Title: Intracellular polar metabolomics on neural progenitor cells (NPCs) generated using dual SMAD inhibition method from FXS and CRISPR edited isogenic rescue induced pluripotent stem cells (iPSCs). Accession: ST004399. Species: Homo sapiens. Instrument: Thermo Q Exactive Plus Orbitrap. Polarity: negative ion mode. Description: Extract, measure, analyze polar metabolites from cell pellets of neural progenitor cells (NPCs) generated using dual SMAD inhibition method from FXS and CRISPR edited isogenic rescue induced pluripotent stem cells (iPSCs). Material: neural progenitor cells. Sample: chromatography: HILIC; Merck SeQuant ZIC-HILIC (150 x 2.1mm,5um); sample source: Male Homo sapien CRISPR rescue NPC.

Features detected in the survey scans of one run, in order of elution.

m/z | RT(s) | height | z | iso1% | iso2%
151.075 | 143 | 1.1e5 | - | - | -
197.048 | 143 | 8.7e4 | - | - | -
301.121 | 143 | 7.8e4 | 1 | 20 | -
241.108 | 143 | 7.6e4 | - | - | -
92.032 | 143 | 7.2e4 | - | - | -
96.984 | 143 | 7.1e4 | - | - | -
285.126 | 143 | 1.3e5 | 1 | 19 | -
447.130 | 143 | 8.0e4 | 1 | 25 | -
93.033 | 145 | 6.4e5 | - | - | -
556.234 | 145 | 6.3e5 | 1 | 30 | -
149.060 | 145 | 2.4e5 | - | - | -
154.086 | 145 | 1.2e5 | - | - | -
157.086 | 145 | 1.2e5 | - | - | -
199.097 | 145 | 1.1e5 | - | - | -
243.087 | 145 | 8.5e4 | - | - | -
227.093 | 145 | 8.1e4 | - | - | -
140.071 | 145 | 7.5e4 | - | - | -
522.192 | 145 | 7.3e4 | - | - | -
309.102 | 145 | 1.4e5 | 1 | 18 | -
554.218 | 145 | 1.2e5 | 1 | 32 | -
236.093 | 145 | 1.1e5 | - | - | -
213.963 | 146 | 2.5e5 | - | - | -
524.208 | 146 | 1.9e5 | 1 | 26 | -
187.097 | 146 | 1.1e5 | - | - | -
283.119 | 147 | 2.7e5 | 1 | 14 | -
118.898 | 147 | 2.0e5 | - | - | -
116.901 | 147 | 1.9e5 | - | - | -
254.698 | 147 | 1.0e5 | - | - | -
100.984 | 147 | 9.3e4 | - | - | -
139.974 | 147 | 8.2e4 | - | - | -
135.038 | 147 | 6.8e4 | - | - | -
224.894 | 149 | 6.9e5 | - | - | -
222.897 | 149 | 6.8e5 | - | - | -
226.891 | 149 | 2.5e5 | - | - | -
118.898 | 149 | 1.7e5 | - | - | -
163.039 | 149 | 1.1e5 | - | - | -
94.992 | 149 | 9.8e4 | - | - | -
181.071 | 149 | 7.1e4 | - | - | -
205.050 | 149 | 6.9e4 | - | - | -
542.218 | 149 | 9.2e4 | 1 | 34 | -
137.023 | 150 | 1.1e5 | - | - | -
206.996 | 150 | 1.1e5 | - | - | -
794.554 | 150 | 8.9e4 | - | - | -
118.944 | 150 | 8.0e4 | - | - | -
96.968 | 152 | 7.4e4 | - | - | -
482.349 | 153 | 3.0e5 | - | - | -
109.028 | 155 | 1.2e5 | - | - | -
220.083 | 155 | 7.5e4 | - | - | -
84.019 | 155 | 7.0e4 | - | - | -
483.352 | 155 | 9.3e4 | 1 | 18 | -
173.046 | 156 | 5.5e5 | - | - | -
150.030 | 156 | 3.3e5 | - | - | -
156.056 | 156 | 2.9e5 | - | - | -
166.061 | 156 | 2.7e5 | - | - | -
239.105 | 156 | 2.6e5 | - | - | -
191.093 | 156 | 2.5e5 | - | - | -
148.062 | 156 | 2.2e5 | - | - | -
176.046 | 156 | 1.9e5 | - | - | -
172.070 | 156 | 1.8e5 | - | - | -
153.029 | 156 | 1.7e5 | - | - | -
107.037 | 156 | 1.6e5 | - | - | -
244.084 | 156 | 1.5e5 | - | - | -
218.068 | 156 | 1.4e5 | - | - | -
189.041 | 156 | 1.3e5 | - | - | -
100.003 | 156 | 1.3e5 | - | - | -
266.116 | 156 | 1.2e5 | - | - | -
190.061 | 156 | 1.2e5 | - | - | -
212.057 | 156 | 1.2e5 | - | - | -
180.077 | 156 | 1.2e5 | - | - | -
108.032 | 156 | 1.2e5 | - | - | -
218.104 | 156 | 1.1e5 | - | - | -
121.059 | 156 | 1.0e5 | - | - | -
135.038 | 156 | 1.0e5 | - | - | -
168.041 | 156 | 9.8e4 | - | - | -
188.082 | 156 | 9.2e4 | - | - | -
150.055 | 156 | 9.1e4 | - | - | -
125.071 | 156 | 8.9e4 | - | - | -
92.032 | 156 | 8.8e4 | - | - | -
176.093 | 156 | 8.4e4 | - | - | -
146.046 | 156 | 8.2e4 | - | - | -
195.067 | 156 | 7.9e4 | - | - | -
90.026 | 156 | 7.8e4 | - | - | -
170.071 | 156 | 7.8e4 | - | - | -
149.082 | 156 | 7.6e4 | - | - | -
238.084 | 156 | 7.5e4 | - | - | -
215.056 | 156 | 6.8e4 | - | - | -
180.033 | 157 | 4.3e5 | - | - | -
74.992 | 157 | 9.3e4 | - | - | -
199.098 | 157 | 7.3e4 | - | - | -
149.000 | 159 | 1.8e5 | - | - | -
96.983 | 159 | 1.0e5 | - | - | -
138.055 | 159 | 9.0e4 | - | - | -
140.950 | 159 | 8.2e4 | - | - | -
164.034 | 162 | 8.1e4 | - | - | -
139.974 | 162 | 6.9e4 | - | - | -
123.066 | 163 | 1.2e5 | - | - | -
187.073 | 163 | 1.1e5 | - | - | -
153.066 | 163 | 8.1e4 | - | - | -
144.056 | 165 | 6.6e5 | - | - | -
146.071 | 165 | 6.1e5 | - | - | -
172.062 | 165 | 5.8e5 | - | - | -
177.077 | 165 | 5.0e5 | - | - | -
91.021 | 165 | 4.9e5 | - | - | -
213.089 | 165 | 4.7e5 | - | - | -
116.024 | 165 | 3.6e5 | - | - | -
119.060 | 165 | 3.4e5 | - | - | -
214.073 | 165 | 3.4e5 | - | - | -
212.094 | 165 | 3.3e5 | - | - | -
135.066 | 165 | 3.3e5 | - | - | -
161.082 | 165 | 3.3e5 | - | - | -
201.077 | 165 | 3.0e5 | - | - | -
160.062 | 165 | 2.9e5 | - | - | -
196.062 | 165 | 2.8e5 | - | - | -
200.057 | 165 | 2.7e5 | - | - | -
158.071 | 165 | 2.7e5 | - | - | -
204.088 | 165 | 2.6e5 | - | - | -
203.093 | 165 | 2.4e5 | - | - | -
174.066 | 165 | 2.4e5 | - | - | -
147.030 | 165 | 2.0e5 | - | - | -
199.062 | 165 | 2.0e5 | - | - | -
169.051 | 165 | 2.0e5 | - | - | -
155.035 | 165 | 1.9e5 | - | - | -
142.040 | 165 | 1.8e5 | - | - | -
188.093 | 165 | 1.8e5 | - | - | -
227.104 | 165 | 1.8e5 | - | - | -
185.046 | 165 | 1.8e5 | - | - | -
177.041 | 165 | 1.8e5 | - | - | -
229.084 | 165 | 1.7e5 | - | - | -
122.071 | 165 | 1.6e5 | - | - | -
176.082 | 165 | 1.6e5 | - | - | -
151.061 | 165 | 1.6e5 | - | - | -
199.073 | 165 | 1.6e5 | - | - | -
97.003 | 165 | 1.5e5 | - | - | -
203.057 | 165 | 1.5e5 | - | - | -
182.046 | 165 | 1.5e5 | - | - | -
115.029 | 165 | 1.5e5 | - | - | -
140.045 | 165 | 1.5e5 | - | - | -
213.077 | 165 | 1.5e5 | - | - | -
115.050 | 165 | 1.3e5 | - | - | -
172.051 | 165 | 1.3e5 | - | - | -
104.024 | 165 | 1.3e5 | - | - | -
170.046 | 165 | 1.3e5 | - | - | -
232.084 | 165 | 1.3e5 | - | - | -
178.072 | 165 | 1.3e5 | - | - | -
201.089 | 165 | 1.2e5 | - | - | -
96.044 | 165 | 1.2e5 | - | - | -
197.082 | 165 | 1.2e5 | - | - | -
165.040 | 165 | 1.2e5 | - | - | -
117.045 | 165 | 1.2e5 | - | - | -
79.029 | 165 | 1.1e5 | - | - | -
119.043 | 165 | 1.1e5 | - | - | -
160.070 | 165 | 1.1e5 | - | - | -
158.054 | 165 | 1.0e5 | - | - | -
220.084 | 165 | 1.0e5 | - | - | -
207.088 | 165 | 9.9e4 | - | - | -
240.100 | 165 | 9.3e4 | - | - | -
215.056 | 165 | 9.2e4 | - | - | -
146.046 | 165 | 9.1e4 | - | - | -
181.051 | 165 | 8.8e4 | - | - | -
174.041 | 165 | 8.7e4 | - | - | -
149.054 | 165 | 8.4e4 | - | - | -
231.088 | 165 | 8.4e4 | - | - | -
192.077 | 165 | 8.2e4 | - | - | -
149.082 | 165 | 8.0e4 | - | - | -
242.068 | 165 | 7.9e4 | - | - | -
155.045 | 165 | 7.6e4 | - | - | -
241.120 | 165 | 7.2e4 | - | - | -
235.073 | 165 | 7.0e4 | - | - | -
216.052 | 165 | 7.0e4 | - | - | -
455.321 | 166 | 2.8e5 | 1 | 16 | -
94.003 | 166 | 2.7e5 | - | - | -
98.035 | 166 | 1.6e5 | - | - | -
115.014 | 166 | 1.5e5 | - | - | -
84.019 | 166 | 1.1e5 | - | - | -
185.111 | 166 | 9.8e4 | - | - | -
140.071 | 166 | 8.6e4 | - | - | -
219.088 | 166 | 7.8e4 | - | - | -
124.059 | 166 | 7.6e4 | - | - | -
139.014 | 166 | 7.6e4 | - | - | -
187.081 | 166 | 7.6e4 | - | - | -
821.574 | 166 | 7.0e4 | - | - | -
169.097 | 167 | 4.4e5 | - | - | -
84.044 | 167 | 7.2e4 | - | - | -
192.087 | 169 | 5.1e5 | - | - | -
167.034 | 169 | 7.4e4 | - | - | -
106.980 | 170 | 7.3e5 | - | - | -
166.017 | 170 | 1.7e5 | - | - | -
123.030 | 170 | 9.8e4 | - | - | -
112.003 | 170 | 7.3e4 | - | - | -
175.025 | 170 | 7.0e4 | - | - | -
197.092 | 172 | 8.2e4 | - | - | -
136.990 | 172 | 7.5e4 | - | - | -
153.066 | 173 | 8.8e4 | - | - | -
103.002 | 173 | 8.2e4 | - | - | -
100.945 | 175 | 3.2e5 | - | - | -
209.045 | 175 | 1.7e5 | - | - | -
157.013 | 175 | 6.9e4 | - | - | -
131.035 | 176 | 7.5e5 | - | - | -
426.286 | 177 | 1.1e5 | - | - | -
143.070 | 177 | 1.1e5 | - | - | -
136.039 | 177 | 9.8e4 | - | - | -
181.071 | 177 | 8.5e4 | - | - | -
154.050 | 177 | 8.2e4 | - | - | -
151.061 | 179 | 1.6e5 | - | - | -
97.065 | 179 | 1.2e5 | - | - | -
165.066 | 179 | 1.2e5 | - | - | -
106.048 | 179 | 8.9e4 | - | - | -
135.038 | 179 | 8.4e4 | - | - | -
125.071 | 179 | 7.9e4 | - | - | -
171.077 | 179 | 7.5e4 | - | - | -
122.054 | 179 | 7.0e4 | - | - | -
155.045 | 180 | 9.6e4 | - | - | -
194.905 | 182 | 7.8e5 | - | - | -
84.027 | 182 | 1.1e5 | - | - | -
192.980 | 182 | 1.1e5 | - | - | -
179.034 | 182 | 8.4e4 | - | - | -
364.020 | 182 | 7.3e4 | - | - | -
114.934 | 182 | 7.2e4 | - | - | -
174.022 | 183 | 3.1e5 | - | - | -
144.019 | 183 | 7.4e4 | - | - | -
73.016 | 183 | 7.3e4 | - | - | -
191.057 | 186 | 2.6e5 | - | - | -
94.040 | 186 | 1.1e5 | - | - | -
84.019 | 186 | 1.0e5 | - | - | -
84.044 | 186 | 7.8e4 | - | - | -
125.071 | 186 | 7.7e4 | - | - | -
233.990 | 186 | 7.3e4 | - | - | -
141.029 | 186 | 7.3e4 | - | - | -
83.032 | 186 | 7.2e4 | - | - | -
99.055 | 186 | 7.1e4 | - | - | -
76.987 | 186 | 7.1e4 | - | - | -
135.011 | 187 | 4.4e5 | - | - | -
79.956 | 187 | 1.8e5 | - | - | -
162.041 | 187 | 1.4e5 | - | - | -
93.044 | 187 | 9.0e4 | - | - | -
157.013 | 187 | 6.8e4 | - | - | -
197.092 | 189 | 7.7e4 | - | - | -
167.034 | 189 | 7.1e4 | - | - | -
176.020 | 190 | 9.1e4 | - | - | -
158.081 | 190 | 7.5e4 | - | - | -
94.992 | 190 | 7.2e4 | - | - | -
355.045 | 192 | 1.2e5 | - | - | -
154.086 | 192 | 9.1e4 | - | - | -
352.041 | 192 | 9.9e4 | - | - | -
242.104 | 193 | 1.7e5 | - | - | -
241.084 | 193 | 1.6e5 | - | - | -
149.035 | 193 | 1.4e5 | - | - | -
117.045 | 193 | 1.0e5 | - | - | -
214.109 | 193 | 8.9e4 | - | - | -
114.935 | 193 | 8.9e4 | - | - | -
178.072 | 193 | 8.6e4 | - | - | -
139.974 | 193 | 8.0e4 | - | - | -
127.938 | 195 | 4.1e5 | - | - | -
171.077 | 195 | 8.2e4 | - | - | -
187.081 | 195 | 7.1e4 | - | - | -
149.082 | 195 | 7.1e4 | - | - | -
79.956 | 196 | 1.8e5 | - | - | -
140.071 | 196 | 7.7e4 | - | - | -
117.927 | 198 | 1.2e5 | - | - | -
357.062 | 198 | 1.1e5 | - | - | -
157.013 | 198 | 8.1e4 | - | - | -
158.081 | 198 | 7.5e4 | - | - | -
92.032 | 198 | 7.1e4 | - | - | -
124.014 | 198 | 7.1e4 | - | - | -
122.054 | 198 | 7.0e4 | - | - | -
76.003 | 199 | 3.2e5 | - | - | -
140.034 | 199 | 1.3e5 | - | - | -
108.032 | 199 | 1.0e5 | - | - | -
149.071 | 199 | 8.7e4 | - | - | -
170.081 | 199 | 8.3e4 | - | - | -
93.044 | 199 | 7.6e4 | - | - | -
107.060 | 199 | 7.0e4 | - | - | -
90.026 | 200 | 7.6e4 | - | - | -
176.038 | 202 | 6.1e5 | - | - | -
121.003 | 202 | 9.7e4 | - | - | -
139.039 | 202 | 8.7e4 | - | - | -
124.990 | 203 | 2.5e5 | - | - | -
115.029 | 203 | 1.2e5 | - | - | -
134.972 | 203 | 7.8e4 | - | - | -
121.059 | 203 | 7.5e4 | - | - | -
136.990 | 203 | 7.3e4 | - | - | -
158.054 | 205 | 1.1e5 | - | - | -
153.981 | 205 | 9.5e4 | - | - | -
119.043 | 205 | 8.7e4 | - | - | -
153.066 | 205 | 7.8e4 | - | - | -
179.034 | 205 | 7.4e4 | - | - | -
103.002 | 205 | 7.3e4 | - | - | -
183.066 | 206 | 3.4e5 | - | - | -
111.044 | 206 | 8.6e4 | - | - | -
74.992 | 206 | 8.3e4 | - | - | -
154.061 | 206 | 8.1e4 | - | - | -
174.961 | 206 | 7.6e4 | - | - | -
220.028 | 208 | 1.1e5 | - | - | -
100.984 | 208 | 1.0e5 | - | - | -
213.012 | 209 | 9.4e4 | - | - | -
129.055 | 212 | 3.6e5 | - | - | -
167.057 | 212 | 1.6e5 | - | - | -
117.054 | 213 | 1.5e5 | - | - | -
195.905 | 213 | 1.3e5 | - | - | -
131.035 | 215 | 7.4e5 | - | - | -
203.001 | 216 | 3.9e5 | - | - | -
139.974 | 216 | 8.0e4 | - | - | -
167.034 | 216 | 7.1e4 | - | - | -
171.077 | 218 | 7.5e4 | - | - | -
133.991 | 219 | 7.5e5 | - | - | -
146.054 | 219 | 2.4e5 | - | - | -
93.044 | 219 | 2.3e5 | - | - | -
110.043 | 219 | 1.6e5 | - | - | -
108.032 | 219 | 1.3e5 | - | - | -
172.051 | 219 | 1.2e5 | - | - | -
117.045 | 219 | 1.1e5 | - | - | -
218.104 | 219 | 9.9e4 | - | - | -
175.025 | 219 | 8.4e4 | - | - | -
144.019 | 219 | 8.4e4 | - | - | -
135.038 | 219 | 8.1e4 | - | - | -
122.054 | 219 | 7.9e4 | - | - | -
181.050 | 219 | 7.8e4 | - | - | -
215.068 | 219 | 7.1e4 | - | - | -
87.044 | 221 | 5.8e5 | - | - | -
158.035 | 221 | 1.6e5 | - | - | -
94.040 | 221 | 1.4e5 | - | - | -
212.057 | 221 | 1.1e5 | - | - | -
178.072 | 221 | 9.4e4 | - | - | -
122.060 | 221 | 9.3e4 | - | - | -
168.049 | 221 | 9.3e4 | - | - | -
192.077 | 221 | 8.5e4 | - | - | -
115.029 | 221 | 8.1e4 | - | - | -
163.050 | 221 | 7.6e4 | - | - | -
154.050 | 222 | 8.0e4 | - | - | -
164.071 | 222 | 7.0e4 | - | - | -
166.050 | 223 | 2.2e5 | - | - | -
138.055 | 223 | 1.3e5 | - | - | -
197.092 | 223 | 9.1e4 | - | - | -
164.034 | 223 | 7.5e4 | - | - | -
131.034 | 225 | 6.9e5 | - | - | -
150.055 | 225 | 5.3e5 | - | - | -
154.014 | 226 | 9.1e4 | - | - | -
134.972 | 226 | 7.3e4 | - | - | -
114.935 | 226 | 7.1e4 | - | - | -
177.022 | 228 | 7.0e4 | - | - | -
90.026 | 229 | 7.3e4 | - | - | -
162.030 | 231 | 1.9e5 | - | - | -
155.070 | 231 | 1.2e5 | - | - | -
137.071 | 231 | 1.2e5 | - | - | -
218.104 | 231 | 1.1e5 | - | - | -
160.070 | 231 | 8.3e4 | - | - | -
180.041 | 231 | 8.0e4 | - | - | -
106.048 | 231 | 7.6e4 | - | - | -
195.067 | 231 | 7.4e4 | - | - | -
188.057 | 232 | 2.9e5 | - | - | -
147.030 | 232 | 2.3e5 | - | - | -
100.998 | 232 | 1.4e5 | - | - | -
126.018 | 232 | 1.3e5 | - | - | -
117.045 | 232 | 1.2e5 | - | - | -
127.003 | 232 | 1.1e5 | - | - | -
144.019 | 232 | 1.1e5 | - | - | -
190.061 | 232 | 1.1e5 | - | - | -
146.046 | 232 | 1.0e5 | - | - | -
187.098 | 232 | 1.0e5 | - | - | -
125.071 | 232 | 9.8e4 | - | - | -
149.071 | 232 | 9.8e4 | - | - | -
141.029 | 232 | 9.6e4 | - | - | -
126.030 | 232 | 8.7e4 | - | - | -
215.056 | 232 | 8.6e4 | - | - | -
188.082 | 232 | 8.5e4 | - | - | -
282.111 | 232 | 8.4e4 | - | - | -
103.002 | 232 | 7.9e4 | - | - | -
168.041 | 232 | 7.8e4 | - | - | -
231.100 | 232 | 7.5e4 | - | - | -
259.095 | 232 | 7.4e4 | - | - | -
164.065 | 232 | 7.3e4 | - | - | -
253.121 | 232 | 7.0e4 | - | - | -
120.995 | 233 | 5.5e5 | - | - | -
145.013 | 233 | 2.2e5 | - | - | -
114.935 | 233 | 7.2e4 | - | - | -
136.014 | 235 | 1.3e5 | - | - | -
189.041 | 235 | 1.2e5 | - | - | -
95.060 | 235 | 1.1e5 | - | - | -
92.032 | 235 | 8.7e4 | - | - | -
143.070 | 235 | 7.9e4 | - | - | -
188.038 | 235 | 7.1e4 | - | - | -
271.095 | 235 | 6.8e4 | - | - | -
136.990 | 236 | 1.9e5 | - | - | -
114.055 | 236 | 1.9e5 | - | - | -
186.041 | 238 | 8.7e4 | - | - | -
179.034 | 238 | 7.9e4 | - | - | -
192.033 | 239 | 5.0e5 | 1 | 12 | -
162.022 | 239 | 2.3e5 | - | - | -
194.939 | 239 | 1.6e5 | - | - | -
178.072 | 239 | 1.1e5 | - | - | -
149.054 | 239 | 1.0e5 | - | - | -
174.041 | 239 | 9.4e4 | - | - | -
115.029 | 239 | 9.2e4 | - | - | -
121.059 | 239 | 8.1e4 | - | - | -
122.043 | 239 | 8.0e4 | - | - | -
111.044 | 239 | 6.9e4 | - | - | -
233.924 | 241 | 2.0e5 | - | - | -
272.883 | 241 | 1.1e5 | - | - | -
76.003 | 242 | 4.1e5 | - | - | -
243.100 | 242 | 2.2e5 | - | - | -
